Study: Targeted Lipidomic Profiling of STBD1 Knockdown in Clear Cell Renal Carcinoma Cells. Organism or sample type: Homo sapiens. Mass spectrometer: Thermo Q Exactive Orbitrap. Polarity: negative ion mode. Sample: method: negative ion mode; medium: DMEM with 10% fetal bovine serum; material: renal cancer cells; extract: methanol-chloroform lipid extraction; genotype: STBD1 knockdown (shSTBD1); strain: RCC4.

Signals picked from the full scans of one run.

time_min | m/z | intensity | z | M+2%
1.19 | 227.7953 | 2.5e4 | - | -
1.19 | 287.9038 | 2.3e4 | - | -
1.19 | 277.8750 | 1.7e4 | - | -
1.19 | 343.8981 | 1.6e4 | - | -
1.19 | 202.9821 | 1.5e4 | - | -
1.19 | 481.2577 | 1.3e4 | - | -
1.22 | 498.2631 | 1.6e5 | 1 | -
1.22 | 219.8326 | 2.4e4 | - | -
1.22 | 443.8235 | 2.2e4 | 1 | 75
1.22 | 586.3158 | 2.1e4 | - | -
1.22 | 329.8464 | 2.0e4 | - | -
1.22 | 557.2888 | 1.4e4 | - | -
1.22 | 283.7816 | 1.2e4 | - | -
1.22 | 256.1918 | 1.2e4 | - | -
1.24 | 257.0487 | 9.6e4 | - | -
1.24 | 325.1846 | 9.6e4 | 1 | 8
1.24 | 653.3019 | 9.1e4 | 1 | -
1.24 | 277.1446 | 6.2e4 | - | -
1.24 | 234.8197 | 2.9e4 | 1 | -
1.24 | 286.0517 | 2.5e4 | - | -
1.24 | 374.8942 | 1.5e4 | - | -
1.24 | 258.0567 | 1.2e4 | - | -
1.27 | 526.2580 | 4.8e4 | 1 | -
1.27 | 331.8434 | 1.3e4 | - | -
1.30 | 512.2998 | 3.7e4 | 1 | -
1.30 | 321.8144 | 2.9e4 | - | -
1.30 | 339.1605 | 2.9e4 | - | -
1.30 | 244.9532 | 1.6e4 | - | -
1.30 | 261.7755 | 1.4e4 | - | -
1.32 | 612.3315 | 3.4e4 | 1 | -
1.32 | 225.7982 | 2.6e4 | - | -
1.32 | 343.2282 | 2.5e4 | 1 | -
1.32 | 381.1715 | 1.9e4 | - | -
1.32 | 621.3052 | 1.4e4 | - | -
1.32 | 319.2282 | 1.4e4 | - | -
1.35 | 538.3155 | 6.5e4 | 1 | -
1.35 | 571.2893 | 3.7e4 | 1 | -
1.35 | 319.8175 | 3.0e4 | - | -
1.35 | 316.6992 | 1.9e4 | - | -
1.38 | 588.3316 | 5.1e4 | 1 | -
1.38 | 511.9627 | 1.6e4 | - | -
1.38 | 263.7724 | 1.5e4 | - | -
1.38 | 513.9599 | 1.4e4 | - | -
1.41 | 597.3053 | 1.1e5 | 1 | 6
1.41 | 552.2739 | 7.9e4 | 1 | -
1.41 | 207.8365 | 3.3e4 | - | -
1.41 | 450.2632 | 3.0e4 | - | -
1.41 | 521.9914 | 2.8e4 | 1 | 46
1.41 | 257.8194 | 1.9e4 | - | -
1.41 | 345.2439 | 1.9e4 | - | -
1.43 | 339.2003 | 7.7e4 | 1 | -
1.43 | 564.3313 | 7.2e4 | 1 | -
1.43 | 483.2734 | 6.7e4 | 1 | -
1.43 | 568.2662 | 1.8e4 | - | -
1.43 | 496.2687 | 1.2e4 | - | -
1.43 | 362.2376 | 1.2e4 | - | -
1.46 | 477.2652 | 9.1e4 | 1 | 8
1.46 | 522.2843 | 9.0e4 | 1 | -
1.46 | 388.2533 | 3.8e4 | 1 | -
1.49 | 528.2739 | 1.1e5 | 1 | -
1.49 | 526.2946 | 1.0e5 | 1 | -
1.49 | 437.2339 | 8.0e4 | 1 | -
1.49 | 476.2789 | 4.2e4 | 1 | -
1.49 | 614.3470 | 2.6e4 | 1 | -
1.49 | 485.2830 | 2.4e4 | - | -
1.51 | 526.3156 | 4.8e4 | 1 | -
1.51 | 409.2369 | 1.9e4 | - | -
1.51 | 552.3315 | 1.8e4 | - | -
1.54 | 590.3473 | 2.5e4 | 1 | -
1.54 | 250.1449 | 1.4e4 | - | -
1.57 | 554.2895 | 2.9e4 | 1 | -
1.57 | 249.1495 | 2.2e4 | - | -
1.60 | 559.3755 | 1.3e4 | - | -
1.63 | 458.2920 | 1.7e4 | - | -
1.65 | 502.2948 | 4.7e4 | 1 | -
1.65 | 498.9134 | 1.2e4 | - | -
1.67 | 489.2783 | 1.3e4 | - | -
1.68 | 243.9531 | 1.1e5 | - | -
1.68 | 473.2832 | 8.0e4 | 1 | 6
1.69 | 321.2109 | 1.6e4 | - | -
1.72 | 205.8394 | 3.3e4 | - | -
1.72 | 384.0891 | 1.9e4 | - | -
1.72 | 401.0915 | 1.6e4 | - | -
1.72 | 530.2890 | 1.3e4 | - | -
1.72 | 458.8625 | 1.2e4 | - | -
1.74 | 426.0315 | 4.2e4 | - | -
1.74 | 436.0600 | 3.8e4 | - | -
1.74 | 428.0282 | 2.2e4 | - | -
1.74 | 438.0572 | 1.5e4 | - | -
1.77 | 480.3107 | 4.0e4 | 1 | -
1.80 | 608.3186 | 4.1e4 | - | -
1.80 | 634.3342 | 3.8e4 | - | -
1.80 | 215.8683 | 2.8e4 | - | -
1.80 | 633.3461 | 2.1e4 | - | -
1.80 | 373.2750 | 1.7e4 | - | -
1.80 | 676.3060 | 1.5e4 | - | -
1.80 | 227.1650 | 1.4e4 | - | -
1.80 | 383.1900 | 1.4e4 | - | -
1.80 | 217.9008 | 1.3e4 | - | -
1.83 | 217.8654 | 2.6e4 | - | -
